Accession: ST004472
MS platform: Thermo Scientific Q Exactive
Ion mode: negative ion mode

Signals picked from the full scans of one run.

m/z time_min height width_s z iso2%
214.108 2.50 4.1e4 6 - -
251.013 2.51 1.4e5 8 1 -
773.587 2.51 1.2e5 6 1 19
201.149 2.51 9.7e4 5 - -
894.205 2.51 7.5e4 6 1 52
299.201 2.52 3.8e5 5 1 -
255.105 2.52 1.8e5 4 - -
255.100 2.52 1.5e5 4 - -
820.186 2.52 7.7e4 7 1 43
93.009 2.52 4.1e4 13 - -
155.082 2.52 4.1e4 26 - -
356.171 2.53 2.4e5 5 1 -
599.489 2.53 2.3e5 7 1 9
236.105 2.53 1.7e5 5 1 -
622.477 2.53 1.0e5 7 1 -
431.139 2.53 1.0e5 8 1 -
698.286 2.53 9.3e4 7 - -
220.147 2.53 6.5e4 11 - -
501.431 2.53 5.8e4 7 1 -
669.531 2.53 4.5e4 8 - -
329.152 2.53 4.5e4 7 - -
473.399 2.54 2.5e5 7 1 -
221.155 2.54 1.4e5 5 - -
711.289 2.54 4.8e4 9 1 -
297.243 2.55 3.6e5 6 1 -
697.291 2.55 2.5e5 7 1 16
213.186 2.55 1.4e5 7 1 -
621.473 2.56 2.5e5 7 - -
445.084 2.56 1.7e5 12 1 27
130.059 2.56 1.1e5 6 - -
655.551 2.56 8.7e4 8 1 -
253.123 2.56 7.6e4 5 - -
605.478 2.56 6.8e4 7 1 -
746.167 2.56 6.5e4 8 1 -
672.149 2.56 6.1e4 8 - -
598.130 2.56 5.7e4 5 1 -
748.147 2.56 5.1e4 8 1 43
822.165 2.56 4.9e4 7 1 -
571.458 2.56 4.1e4 6 - -
233.155 2.57 4.2e5 7 1 -
155.027 2.57 1.8e5 51 1 37
221.082 2.57 1.5e5 5 - -
585.328 2.57 8.4e4 6 1 -
459.326 2.57 6.8e4 6 1 -
701.557 2.57 5.7e4 8 - -
190.948 2.57 4.6e4 6 - -
163.061 2.57 4.4e4 8 - -
305.024 2.58 7.8e4 6 - -
188.951 2.58 7.6e4 5 - -
390.240 2.58 4.4e4 5 - -
113.024 2.59 6.3e4 8 - -
443.247 2.60 2.9e5 7 1 9
431.087 2.60 2.8e5 6 1 14
207.166 2.60 1.0e5 2 - -
120.045 2.60 6.9e4 12 - -
655.421 2.60 6.6e4 5 1 -
674.129 2.60 6.5e4 7 1 33
269.212 2.61 3.5e5 5 1 -
225.062 2.61 2.8e5 14 - -
250.145 2.61 1.1e5 10 - -
165.108 2.61 1.0e5 9 - -
537.147 2.61 8.6e4 6 - -
595.541 2.61 5.1e4 5 1 -
291.197 2.62 2.1e5 6 1 -
357.068 2.62 1.5e5 7 - -
150.009 2.62 1.3e5 12 - -
505.176 2.62 8.9e4 6 - -
600.109 2.62 7.3e4 5 1 -
301.119 2.62 5.1e4 4 - -
750.126 2.62 4.7e4 6 - -
185.154 2.63 1.9e5 6 1 -
537.201 2.63 1.2e5 9 - -
164.972 2.64 9.6e4 8 - -
142.051 2.64 6.6e4 7 - -
99.009 2.65 4.9e4 5 - -
196.025 2.65 4.4e4 15 - -
168.030 2.65 4.1e4 14 - -
119.035 2.65 4.0e4 10 - -
74.990 2.66 3.2e5 3 - -
247.170 2.66 7.7e4 7 - -
147.012 2.66 7.5e4 5 - -
339.327 2.66 5.3e4 3 - -
242.176 2.67 3.5e5 5 1 -
283.080 2.67 2.4e5 8 1 -
93.001 2.67 2.1e5 8 - -
473.384 2.67 2.0e5 5 1 -
142.917 2.67 2.0e5 4 - -
140.919 2.67 1.8e5 4 - -
254.882 2.67 1.5e5 5 - -
416.022 2.67 1.5e5 5 - -
252.884 2.67 1.4e5 5 - -
526.090 2.67 9.1e4 4 - -
365.118 2.67 8.2e4 5 - -
376.074 2.67 7.7e4 2 - -
215.119 2.67 7.0e4 4 - -
676.108 2.67 5.7e4 5 - -
156.998 2.67 5.3e4 52 - -
226.007 2.67 5.2e4 10 - -
336.327 2.67 4.7e4 3 - -
135.945 2.67 4.6e4 28 - -
251.165 2.67 4.6e4 5 - -
95.010 2.67 3.9e4 14 - -
211.134 2.67 3.0e5 6 1 -
501.416 2.67 1.1e5 6 1 -
299.259 2.67 1.0e5 7 - -
507.084 2.67 8.2e4 6 - -
349.055 2.67 7.5e4 3 - -
249.051 2.67 6.4e4 6 - -
148.040 2.67 6.3e4 15 - -
450.093 2.67 6.2e4 6 - -
235.181 2.67 6.2e4 21 - -
219.139 2.67 5.8e4 5 - -
159.102 2.67 5.3e4 4 - -
159.066 2.67 5.0e4 2 - -
110.025 2.67 4.3e4 16 - -
241.039 2.68 3.5e5 6 - -
389.076 2.68 3.4e5 6 - -
179.035 2.68 3.3e5 6 - -
110.958 2.68 2.8e5 14 - -
387.097 2.68 2.8e5 14 1 50
281.106 2.68 1.8e5 6 - -
219.175 2.68 1.6e5 8 - -
431.032 2.68 1.3e5 4 - -
463.095 2.68 1.3e5 3 - -
317.072 2.68 1.2e5 5 - -
449.042 2.68 1.1e5 3 - -
436.245 2.68 1.1e5 8 - -
498.274 2.68 1.0e5 4 - -
493.032 2.68 8.3e4 5 - -
369.051 2.68 7.2e4 5 - -
467.243 2.68 6.1e4 7 - -
136.991 2.68 5.5e4 23 - -
456.169 2.69 3.7e5 4 1 -
454.171 2.69 2.8e5 6 1 -
438.243 2.69 2.8e5 8 - -
225.008 2.69 2.6e5 15 - -
361.064 2.69 2.1e5 2 - -
167.020 2.69 2.0e5 3 - -
221.104 2.69 1.5e5 8 - -
253.144 2.69 1.5e5 3 - -
357.014 2.69 1.4e5 6 - -
210.931 2.69 1.2e5 5 - -
523.150 2.69 1.2e5 8 - -
302.165 2.69 1.1e5 3 - -
200.093 2.69 1.1e5 5 - -
267.054 2.69 1.0e5 6 - -
96.960 2.69 1.0e5 12 - -
585.509 2.69 9.2e4 6 - -
237.044 2.69 8.8e4 3 - -
91.957 2.69 8.7e4 4 - -
224.165 2.69 8.6e4 4 - -
78.896 2.69 7.9e4 10 - -
285.065 2.69 7.8e4 9 - -
191.108 2.69 7.6e4 22 - -
524.269 2.69 7.3e4 7 - -
218.896 2.69 7.2e4 2 - -
529.447 2.69 5.5e4 3 - -
311.295 2.70 4.4e5 6 1 -
300.026 2.70 2.9e5 9 - -
225.031 2.70 2.8e5 8 - -
360.047 2.70 2.8e5 6 - -
267.090 2.70 2.4e5 16 - -
521.082 2.70 2.1e5 5 1 26
431.337 2.70 2.0e5 7 - -
92.021 2.70 1.9e5 6 - -
400.306 2.70 1.8e5 6 - -
420.250 2.70 1.2e5 6 - -
77.453 2.70 5.7e4 6 - -
395.284 2.71 2.4e5 6 - -
421.308 2.71 2.0e5 6 - -
253.075 2.71 1.9e5 5 - -
137.986 2.71 1.3e5 2 - -
143.912 2.71 1.1e5 3 - -
241.176 2.71 1.1e5 6 - -
457.226 2.71 1.0e5 6 - -
110.976 2.72 3.0e5 10 - -
227.022 2.72 1.5e5 5 - -
163.896 2.72 1.2e5 4 - -
165.894 2.72 5.9e4 11 - -
515.431 2.73 4.0e5 4 - -
723.594 2.73 3.9e5 4 1 -
401.291 2.73 3.5e5 7 1 -
404.301 2.73 2.4e5 8 - -
361.044 2.73 2.1e5 6 - -
214.108 2.73 1.8e5 6 - -
522.174 2.73 1.8e5 6 - -
122.976 2.73 1.7e5 2 - -
271.228 2.73 1.4e5 5 - -
250.002 2.73 1.1e5 12 - -
363.184 2.73 1.1e5 6 - -
393.029 2.73 8.7e4 6 - -
421.333 2.73 5.9e4 4 - -
295.085 2.73 5.7e4 5 - -
100.985 2.73 4.2e4 5 - -
479.126 2.74 4.4e5 4 1 13
265.075 2.74 4.4e5 14 - -
659.546 2.74 4.3e5 6 - -
164.035 2.74 3.5e5 7 - -
715.609 2.74 3.0e5 6 1 -
373.260 2.74 2.9e5 7 - -
